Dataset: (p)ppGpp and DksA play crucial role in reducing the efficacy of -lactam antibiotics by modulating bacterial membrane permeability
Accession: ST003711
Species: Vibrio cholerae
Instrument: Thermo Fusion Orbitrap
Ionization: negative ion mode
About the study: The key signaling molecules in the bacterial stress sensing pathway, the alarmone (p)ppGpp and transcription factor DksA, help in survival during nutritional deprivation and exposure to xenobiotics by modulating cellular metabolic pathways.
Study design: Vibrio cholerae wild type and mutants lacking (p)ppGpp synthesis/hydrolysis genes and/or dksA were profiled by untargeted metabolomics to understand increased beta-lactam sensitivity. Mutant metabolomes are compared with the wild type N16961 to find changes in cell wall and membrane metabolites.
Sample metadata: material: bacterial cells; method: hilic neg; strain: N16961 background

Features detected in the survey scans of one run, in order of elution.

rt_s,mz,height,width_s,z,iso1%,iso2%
419,346.7886,1.4e4,34,-,-,-
419,134.9255,1.3e4,23,-,-,-
419,236.9186,1.2e4,27,-,-,-
419,246.8143,1.1e4,28,-,-,-
419,334.8958,9.8e3,23,-,-,-
419,354.8594,7.8e3,30,-,-,-
419,310.8514,7.8e3,21,-,-,-
419,248.8115,7.7e3,27,-,-,-
419,368.8931,7.3e3,27,-,-,-
419,466.8701,7.1e3,12,-,-,-
419,362.8201,6.3e3,23,-,-,-
419,264.8428,6.1e3,21,-,-,-
419,608.8372,6.1e3,27,-,-,-
419,212.8741,5.7e3,12,-,-,-
419,526.7690,5.6e3,27,-,-,-
419,452.8365,5.5e3,30,-,-,-
419,208.9347,4.9e3,28,-,-,-
421,270.8588,3.5e4,27,-,-,-
421,278.9293,2.4e4,25,-,-,-
421,272.8562,1.5e4,32,-,-,-
421,326.8252,1.4e4,19,-,-,-
421,172.9579,1.1e4,23,-,-,-
421,228.8481,1.1e4,16,-,-,-
421,408.8284,7.1e3,16,-,-,-
421,542.7431,6.2e3,32,-,-,-
421,360.8226,6.0e3,28,-,-,-
421,127.0148,5.9e3,60,-,-,-
421,223.0824,5.2e3,41,-,-,-
421,161.9445,5.0e3,14,-,-,-
421,458.7995,5.0e3,7,-,-,-
423,296.8825,3.1e4,12,-,-,-
423,334.8384,2.6e4,7,-,-,-
423,236.8613,2.4e4,9,-,-,-
423,160.9492,2.1e4,9,-,-,-
423,564.7901,2.0e4,11,-,-,-
423,432.8152,1.8e4,9,-,-,-
423,224.1657,1.8e4,35,-,-,-
423,370.8332,1.8e4,14,-,-,-
423,370.8150,1.3e4,7,-,-,-
423,116.9594,1.3e4,9,-,-,-
423,424.8022,1.2e4,7,-,-,-
423,468.8103,1.2e4,12,-,-,-
423,328.8228,9.5e3,7,-,-,-
423,468.7921,8.9e3,12,-,-,-
423,506.7480,7.3e3,7,-,-,-
423,298.8807,6.8e3,14,-,-,-
423,238.8594,6.2e3,14,-,-,-
423,336.8365,5.6e3,7,-,-,-
423,354.8201,4.8e3,34,-,-,-
425,252.8926,5.2e4,12,-,-,-
425,114.9801,4.9e4,12,-,-,-
425,350.8697,4.2e4,12,-,-,-
425,156.9663,3.7e4,7,-,-,-
425,394.8595,3.3e4,12,-,-,-
425,448.8468,2.3e4,12,-,-,-
425,492.8370,2.0e4,11,-,-,-
425,590.8138,1.7e4,9,-,-,-
425,254.8908,1.3e4,11,-,-,-
425,396.8577,1.0e4,14,-,-,-
425,530.7926,1.0e4,9,-,-,-
425,352.8678,9.7e3,11,-,-,-
425,144.9544,9.1e3,9,-,-,-
425,576.7979,8.3e3,7,-,-,-
425,314.9804,7.6e3,7,-,-,-
425,550.7739,7.2e3,7,-,-,-
427,134.0471,3.4e4,7,-,-,-
427,286.8900,2.7e4,12,-,-,-
427,484.8419,1.2e4,9,-,-,-
427,288.8875,1.1e4,14,-,-,-
427,592.8117,9.4e3,7,-,-,-
427,726.7472,7.8e3,7,-,-,-
427,626.8086,6.7e3,9,-,-,-
427,120.9276,6.4e3,28,-,-,-
427,648.7511,5.2e3,7,-,-,-
428,328.9007,5.4e4,7,-,-,-
428,784.7887,5.4e4,7,-,-,-
428,378.8646,5.4e4,9,-,-,-
428,604.8657,5.4e4,5,-,-,-
428,134.9433,5.3e4,43,-,-,-
428,452.9015,5.3e4,7,-,-,-
428,574.8188,5.1e4,7,-,-,-
428,672.7959,4.9e4,9,-,-,-
428,550.8785,4.9e4,5,-,-,-
428,280.8876,4.8e4,11,-,-,-
428,648.8555,4.3e4,5,-,-,-
428,156.4687,4.2e4,7,-,-,-
428,476.8416,4.0e4,9,-,-,-
428,324.9137,3.8e4,7,-,-,-
428,384.8671,3.3e4,11,-,-,-
428,298.9169,3.1e4,7,-,-,-
428,242.9505,2.9e4,7,-,-,-
428,356.9413,2.7e4,7,-,-,-
428,139.9755,2.5e4,11,-,-,-
428,606.8640,2.5e4,5,-,-,-
428,354.9247,2.3e4,7,-,-,-
428,674.7941,2.2e4,7,-,-,-
428,650.8538,2.0e4,5,-,-,-
428,118.9306,1.9e4,39,-,-,-
428,386.8647,1.9e4,9,-,-,-
428,230.9235,1.6e4,9,-,-,-
428,380.8627,1.5e4,9,-,-,-
428,644.8010,1.4e4,9,-,-,-
428,590.8500,1.4e4,7,-,-,-
428,690.7888,1.3e4,7,-,-,-
428,788.7663,1.2e4,7,-,-,-
428,664.7648,1.2e4,9,-,-,-
428,143.9704,1.2e4,7,-,-,-
428,646.7983,1.2e4,7,-,-,-
428,212.9573,1.0e4,9,-,-,-
428,264.9610,8.9e3,16,-,-,-
428,282.8856,8.3e3,7,-,-,-
428,674.7755,7.7e3,7,-,-,-
428,580.8211,7.2e3,7,-,-,-
428,136.9414,6.3e3,21,-,-,-
430,156.9690,1.8e4,9,-,-,-
430,548.8214,8.3e3,9,-,-,-
430,157.0732,4.8e3,7,-,-,-
432,338.9693,4.6e4,5,-,-,-
432,134.0471,3.7e4,9,-,-,-
435,178.9726,4.6e4,30,-,-,-
435,314.9691,3.0e4,9,-,-,-
435,260.9760,2.9e4,19,-,-,-
435,102.9566,2.6e4,25,-,-,-
435,386.9429,2.0e4,25,-,-,-
437,450.9801,4.4e4,12,-,-,-
437,348.9663,4.2e4,17,-,-,-
437,84.9905,2.8e4,16,-,-,-
437,598.9550,2.3e4,12,-,-,-
437,171.0274,2.2e4,21,-,-,-
437,468.9463,2.2e4,9,-,-,-
437,445.9884,1.8e4,16,-,-,-
437,398.9878,1.4e4,10,-,-,-
437,322.9681,1.2e4,7,-,-,-
439,198.9755,5.1e4,19,-,-,-
439,553.9879,4.5e4,16,-,-,-
439,282.9579,4.5e4,19,-,-,-
439,141.0404,3.7e4,18,-,-,-
439,550.9495,3.3e4,19,-,-,-
439,528.9851,2.9e4,14,-,-,-
439,688.9743,2.9e4,16,-,-,-
439,402.9744,2.5e4,21,-,-,-
439,769.0096,2.3e4,14,-,-,-
439,748.9455,2.0e4,9,-,-,-
439,837.9577,1.8e4,9,-,-,-
439,226.0277,1.7e4,11,-,-,-
439,140.9631,1.4e4,10,-,-,-
441,140.9195,4.9e4,12,-,-,-
441,141.4619,4.7e4,21,-,-,-
441,282.9759,4.7e4,19,-,-,-
441,223.0619,2.9e4,16,-,-,-
441,647.9718,2.8e4,16,-,-,-
441,682.9737,2.7e4,18,-,-,-
441,316.9843,2.1e4,10,-,-,-
441,966.9601,2.0e4,16,-,-,-
441,524.0049,1.8e4,12,-,-,-
442,687.0075,4.9e4,14,-,-,-
442,553.0118,4.0e4,12,-,-,-
442,545.9727,3.7e4,16,1,53,-
442,577.0099,3.7e4,18,-,-,-
442,305.0900,3.6e4,14,-,-,-
442,912.9521,3.5e4,12,-,-,-
442,628.4779,3.1e4,16,2,78,-
442,632.9523,2.9e4,18,-,-,-
442,512.9872,2.8e4,16,-,-,-
442,721.9595,2.7e4,16,2,48,-
442,830.9486,2.6e4,16,-,-,-
442,703.4729,2.3e4,14,-,-,-
442,430.9693,2.2e4,16,-,-,-
442,650.4909,2.2e4,12,-,-,-
444,567.9860,5.5e4,14,-,-,-
444,661.9700,5.4e4,16,-,-,-
444,955.9888,4.9e4,11,2,65,-
444,141.1143,4.8e4,16,-,-,-
444,673.0285,4.2e4,14,-,-,-
444,897.5298,4.0e4,14,-,-,-
444,620.9681,3.9e4,12,-,-,-
444,885.9652,3.9e4,11,-,-,-
444,878.9601,3.7e4,14,-,-,-
444,141.0429,3.6e4,11,-,-,-
444,575.4954,3.6e4,11,-,-,-
444,895.9997,3.6e4,11,-,-,-
444,874.4882,3.5e4,11,-,-,-
444,796.9574,3.5e4,16,-,-,-
444,140.9913,3.5e4,11,-,-,-
444,364.9610,3.1e4,19,-,-,-
444,140.9745,3.0e4,14,-,-,-
444,790.0335,3.0e4,11,-,-,-
444,764.9770,2.9e4,16,-,-,-
444,628.9656,2.9e4,9,-,-,-
444,967.9677,2.4e4,11,-,-,-
444,587.4763,2.2e4,14,-,-,-
444,140.9891,2.2e4,14,-,-,-
444,141.1189,2.2e4,19,-,-,-
444,836.0088,2.1e4,7,-,-,-
444,995.0427,2.1e4,7,-,-,-
444,960.9636,2.1e4,9,-,-,-
444,385.0075,1.8e4,14,-,-,-
444,840.9707,1.4e4,11,-,-,-
446,761.0133,5.5e4,9,-,-,-
446,821.5051,5.3e4,9,-,-,-
